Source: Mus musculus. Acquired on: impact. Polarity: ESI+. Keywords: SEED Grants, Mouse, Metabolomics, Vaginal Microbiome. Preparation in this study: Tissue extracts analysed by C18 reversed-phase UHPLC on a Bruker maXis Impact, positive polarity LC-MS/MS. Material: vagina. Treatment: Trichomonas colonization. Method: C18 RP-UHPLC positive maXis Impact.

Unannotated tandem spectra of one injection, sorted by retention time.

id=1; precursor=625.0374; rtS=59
M/Z	Rel. Int.
475.9932	0.02
477.9893	0.04
540.0059	0.10
558.0164	0.04
622.0290	1.00
623.0316	0.17

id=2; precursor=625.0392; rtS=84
M/Z	Rel. Int.
475.9937	0.02
477.9888	0.04
540.0062	0.10
558.0160	0.04
622.0292	1.00
623.0312	0.17

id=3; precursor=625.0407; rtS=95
M/Z	Rel. Int.
393.9714	0.02
477.9901	0.04
540.0061	0.10
558.0171	0.03
622.0294	1.00
623.0322	0.17

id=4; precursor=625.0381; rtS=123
M/Z	Rel. Int.
475.9938	0.02
477.9896	0.04
540.0059	0.10
558.0163	0.04
622.0291	1.00
623.0317	0.17

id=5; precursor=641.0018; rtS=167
M/Z	Rel. Int.
342.1843	0.07
385.2726	0.05
582.0164	0.11
602.0223	1.00
603.0243	0.17
622.0304	0.07

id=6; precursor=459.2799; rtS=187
M/Z	Rel. Int.
110.0725	0.67
129.1025	0.87
136.0785	0.68
202.1080	1.00

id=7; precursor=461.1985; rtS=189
M/Z	Rel. Int.
130.0511	0.03
139.1124	0.10
144.0121	0.02
162.0231	0.04
179.0483	0.03
202.1040	0.02
216.1220	0.03
459.1861	0.27
461.1998	1.00

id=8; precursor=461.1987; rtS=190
M/Z	Rel. Int.
76.0237	0.04
110.0717	0.05
120.0814	0.09
129.1024	0.05
139.1136	0.10
140.1186	0.03
162.0242	0.09
177.0336	0.04
179.0473	0.05
459.1884	0.11
461.2002	1.00

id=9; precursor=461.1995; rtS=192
M/Z	Rel. Int.
139.1116	0.16
145.0500	0.04
162.0259	0.12
179.0485	0.06
308.0955	0.04
461.1989	1.00

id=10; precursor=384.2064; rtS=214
M/Z	Rel. Int.
89.0596	0.09
145.0538	0.10
202.1069	0.08
207.0557	0.08
277.0967	0.09
331.2162	0.09
384.2058	1.00

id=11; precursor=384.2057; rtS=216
M/Z	Rel. Int.
72.0824	0.05
123.1184	0.02
145.0481	0.03
156.1395	0.18
177.1120	0.03
178.1203	0.18
179.1234	0.03
183.1507	0.27
184.1536	0.05
196.1326	0.04
202.1077	0.02
205.1317	1.00
206.1346	0.09
207.0539	0.02
331.2209	0.03
381.7027	0.02
384.2028	0.05

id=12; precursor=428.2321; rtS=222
M/Z	Rel. Int.
89.0603	0.09
133.0860	0.05
145.0512	0.09
177.1119	0.08
202.1088	0.10
207.0596	0.04
251.0821	0.05
277.0982	0.05
425.2230	0.27
425.7277	0.21
428.2320	1.00

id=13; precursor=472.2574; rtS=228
M/Z	Rel. Int.
89.0595	0.08
102.0904	0.04
123.1165	0.03
133.0846	0.08
144.0786	0.04
177.1142	0.04
196.0853	0.05
277.0995	0.03
403.1956	0.04
447.2334	0.04
469.2502	0.20
469.7466	0.08
470.2497	0.05
472.2602	1.00

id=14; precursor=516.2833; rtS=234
M/Z	Rel. Int.
89.0597	0.07
129.1024	0.06
202.1120	0.07
333.0608	0.10
385.0515	0.14
513.2749	0.09
513.7766	0.08
516.2852	1.00

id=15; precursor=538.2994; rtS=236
M/Z	Rel. Int.
110.0708	0.13
129.1042	0.06
177.0367	0.06
535.2364	0.07
535.2875	0.10
538.2969	1.00

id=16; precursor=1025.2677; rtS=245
M/Z	Rel. Int.
70.0662	0.05
72.0814	0.03
86.0970	0.03
120.0807	0.17
129.1028	0.05
159.0876	0.02
171.1125	0.15
185.1654	0.15
199.1090	0.30
203.1014	0.04
213.1612	0.08
221.1121	0.08
231.0956	0.02
282.1456	0.06
283.1489	0.02
300.1571	0.09
318.1671	1.00
319.1310	0.02
319.1674	0.16
320.1723	0.02
389.1345	0.02
465.2343	0.11
466.2404	0.03
552.2686	0.05
553.2673	0.02
623.3052	0.03
769.7510	0.02
842.9593	0.02
843.4477	0.02
908.9635	0.02
909.4528	0.03
909.7903	0.02
941.2274	0.03
941.7225	0.03
1020.7728	0.02
1025.2662	0.05

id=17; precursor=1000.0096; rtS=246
M/Z	Rel. Int.
70.0649	0.05
72.0819	0.04
120.0810	0.18
129.1019	0.09
136.0770	0.04
185.1651	0.15
199.1079	0.04
217.1195	1.00
218.1230	0.13
364.1912	0.12
365.1933	0.06
389.1320	0.05
622.0349	0.04

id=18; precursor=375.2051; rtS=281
M/Z	Rel. Int.
134.0582	0.04
135.0669	0.07
148.0765	0.02
162.0911	0.03
202.1047	0.02
232.1224	0.02
331.2228	0.02
373.1922	0.16
375.2047	1.00

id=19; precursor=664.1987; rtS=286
M/Z	Rel. Int.
86.0966	0.04
110.0709	0.09
120.0782	0.03
129.1022	0.04
155.0789	0.03
602.0181	0.03
605.1882	0.05
617.1453	0.04
618.1547	0.29
619.1588	0.11
620.1716	0.06
622.0300	0.16
631.1868	0.09
632.1876	0.04
633.1805	1.00
634.1848	0.44
635.1804	0.10
636.1699	0.02
662.2018	0.08
664.1974	0.87

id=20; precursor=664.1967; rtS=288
M/Z	Rel. Int.
110.0710	0.05
120.0822	0.04
129.1050	0.05
558.0231	0.04
605.1996	0.05
617.1505	0.06
618.1548	0.21
619.1561	0.10
620.1633	0.06
622.0231	0.28
631.1849	0.12
632.1744	0.07
633.1796	0.89
634.1837	0.37
635.1830	0.10
636.1761	0.05
662.2003	0.07
664.2006	1.00

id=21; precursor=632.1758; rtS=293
M/Z	Rel. Int.
110.0714	0.06
261.1177	0.05
573.1606	0.19
574.1654	0.06
575.1674	0.06
603.1626	0.14
604.1758	0.04
630.1735	0.08
632.1711	1.00

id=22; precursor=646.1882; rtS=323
M/Z	Rel. Int.
184.0728	0.08
530.1425	0.07
531.1359	0.07
585.1691	0.04
587.1710	0.13
588.1472	0.05
588.1899	0.04
589.1473	0.07
603.1700	0.05
604.1711	0.08
615.1687	0.11
617.1508	0.04
619.1613	0.11
620.1629	0.04
621.1638	0.04
631.1645	0.15
632.1635	0.10
644.0143	0.18
644.1958	0.11
646.1863	1.00

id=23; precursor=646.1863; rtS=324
M/Z	Rel. Int.
530.1393	0.09
531.1479	0.05
587.1837	0.14
588.1653	0.04
589.1579	0.05
602.1755	0.06
603.1857	0.06
615.1694	0.08
616.1731	0.07
618.1543	0.05
619.1549	0.08
631.1679	0.12
633.1776	0.04
644.0133	0.14
644.1797	0.08
646.1865	1.00

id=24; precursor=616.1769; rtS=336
M/Z	Rel. Int.
498.1503	0.01
540.0087	0.01
543.1466	0.01
555.1710	0.02
556.1757	0.01
557.1638	0.21
558.1676	0.10
559.1702	0.02
614.1221	0.01
614.1818	0.08
616.1774	1.00

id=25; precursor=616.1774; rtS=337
M/Z	Rel. Int.
498.1508	0.01
555.1693	0.02
556.1707	0.01
557.1643	0.31
558.1670	0.12
559.1692	0.02
614.1821	0.07
616.1776	1.00

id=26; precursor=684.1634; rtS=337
M/Z	Rel. Int.
498.1480	0.06
499.1527	0.03
500.1573	0.02
521.1411	0.56
522.1445	0.25
523.1555	0.03
535.1566	0.02
539.1530	0.08
540.1540	0.04
550.1844	0.05
579.1472	0.09
580.1503	0.04
581.1580	0.03
592.1693	0.04
593.1602	0.06
594.1170	0.05
594.1692	0.43
595.1684	0.19
596.1746	0.04
610.1868	0.02
612.1793	0.15
613.1873	0.06
616.1756	0.03
618.1524	0.03
638.1566	0.07
639.1635	0.04
646.1658	0.06
648.1505	0.03
654.1725	0.09
655.1813	0.03
656.1680	1.00
657.1728	0.48
658.1750	0.11

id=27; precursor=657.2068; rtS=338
M/Z	Rel. Int.
557.1642	0.10
558.1661	0.04
614.1811	0.07
615.1830	0.03
616.1771	1.00
617.1799	0.45
618.1814	0.08

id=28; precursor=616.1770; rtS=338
M/Z	Rel. Int.
498.1502	0.01
555.1687	0.03
556.1709	0.01
557.1640	0.35
558.1666	0.14
559.1689	0.03
614.1816	0.07
616.1774	1.00

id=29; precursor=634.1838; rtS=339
M/Z	Rel. Int.
216.1251	0.04
518.1349	0.03
557.1651	0.14
558.1620	0.06
559.1511	0.02
573.1560	0.05
574.1676	0.03
590.1615	0.05
591.1698	0.06
592.1667	0.02
603.1695	0.03
603.6686	0.03
604.1821	0.05
614.1813	0.08
615.1833	0.04
616.1782	1.00
617.1805	0.37
618.1815	0.08
619.1753	0.03
624.1761	0.04
624.6777	0.02
628.1398	0.02
631.1537	0.02
632.1743	0.23
632.6790	0.02
634.1795	0.11

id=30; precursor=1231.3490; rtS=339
M/Z	Rel. Int.
498.1511	0.02
571.1791	0.18
572.1818	0.07
597.1566	0.02
613.1733	0.06
614.1791	0.04
615.1695	1.00
616.1735	0.50
617.1787	0.13
618.1807	0.03
1229.3521	0.07
1231.3489	0.55

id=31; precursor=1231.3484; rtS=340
M/Z	Rel. Int.
498.1504	0.03
571.1801	0.18
572.1833	0.06
597.1572	0.03
613.1744	0.07
614.1786	0.04
615.1697	1.00
616.1736	0.47
617.1780	0.14
618.1818	0.03
1229.3517	0.07
1231.3479	0.52

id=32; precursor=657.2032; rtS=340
M/Z	Rel. Int.
557.1636	0.10
558.1665	0.04
614.1813	0.08
615.1848	0.03
616.1776	1.00
617.1806	0.44
618.1821	0.09

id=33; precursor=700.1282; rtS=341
M/Z	Rel. Int.
604.1614	0.02
613.1183	0.02
615.1638	0.02
616.1778	0.06
617.1865	0.04
628.1478	0.05
631.1334	0.03
632.1701	0.07
645.1469	0.03
646.1661	0.02
654.1288	0.09
655.1151	0.02
660.1607	0.05
661.1668	0.02
662.1390	0.03
663.1323	0.09
663.6320	0.06
664.1362	0.04
670.1464	0.07
671.1411	0.04
672.0386	0.03
672.1358	1.00
672.6074	0.02
673.1382	0.47
674.1410	0.09
675.1450	0.02
678.1481	0.02
679.1597	0.03
688.1537	0.08
689.1456	0.03
690.0413	0.04
690.1447	0.88
691.1470	0.43
692.1522	0.10

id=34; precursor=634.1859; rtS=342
M/Z	Rel. Int.
437.1917	0.05
498.1534	0.02
518.1355	0.03
531.1469	0.04
557.1638	0.15
558.1701	0.06
559.1403	0.03
573.1613	0.06
574.1653	0.02
588.1804	0.02
589.1785	0.02
590.1625	0.03
591.1707	0.05
603.1729	0.03
603.6711	0.03
604.1508	0.07
605.1403	0.02
614.1911	0.07
615.1798	0.03
616.1765	1.00
617.1786	0.39
618.1777	0.10
624.6847	0.03
628.1359	0.03
632.1737	0.20
632.6822	0.05
634.1874	0.10

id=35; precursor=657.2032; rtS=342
M/Z	Rel. Int.
557.1644	0.11
558.1671	0.04
614.1826	0.07
615.1842	0.03
616.1778	1.00
617.1804	0.44
618.1835	0.08

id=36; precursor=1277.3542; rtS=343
M/Z	Rel. Int.
571.1797	0.18
572.1817	0.06
597.1604	0.02
613.1729	0.06
614.1784	0.04
615.1696	1.00
616.1739	0.46
617.1790	0.13
618.1801	0.02
1229.3512	0.09
1230.3595	0.08
1231.3477	0.73
1232.3507	0.57
1233.3527	0.22
1234.3580	0.06

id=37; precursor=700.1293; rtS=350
M/Z	Rel. Int.
184.0741	0.07
437.1953	0.07
616.1751	0.07
617.1807	0.07
631.1872	0.04
632.1416	0.04
654.1261	0.08
655.1528	0.05
660.1619	0.12
661.1614	0.04
663.1358	0.13
663.6306	0.09
664.1279	0.05
670.1422	0.09
671.1360	0.04
672.1360	1.00
673.1360	0.37
674.1404	0.08
678.1678	0.05
688.1489	0.04
690.1442	0.85
691.1463	0.48
692.1411	0.09
694.1453	0.04

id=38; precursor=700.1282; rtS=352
M/Z	Rel. Int.
184.0715	0.03
616.1823	0.09
617.1835	0.04
629.1422	0.05
632.1575	0.03
644.0070	0.05
646.1534	0.03
654.1253	0.08
655.1298	0.07
660.1592	0.06
661.1544	0.03
663.1205	0.08
663.6298	0.08
664.1253	0.05
670.1268	0.06
671.1194	0.04
672.1362	1.00
672.2097	0.03
673.1402	0.35
674.1458	0.09
688.1443	0.06
690.1441	0.79
691.1486	0.32
692.1519	0.05
693.1602	0.04

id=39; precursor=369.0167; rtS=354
M/Z	Rel. Int.
85.0291	0.11
97.9679	0.41
115.9785	0.18
129.9927	0.07
133.9893	0.15
151.9985	0.13
316.0740	0.09
318.0568	0.10
325.0731	0.27
328.0693	0.11
329.0623	0.17
334.0779	0.08
336.0703	0.08
337.0735	1.00
346.0778	0.32
348.0784	0.09

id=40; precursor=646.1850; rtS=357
M/Z	Rel. Int.
184.0749	0.07
283.0242	0.05
337.1082	0.05
587.1574	0.08
603.1682	0.15
604.1589	0.08
615.1663	0.13
616.1705	0.17
617.1636	0.05
620.1591	0.05
624.6827	0.05
630.1570	0.05
631.1642	0.49
632.1674	0.23
633.1588	0.07
644.0131	0.15
644.1850	0.05
646.1867	1.00
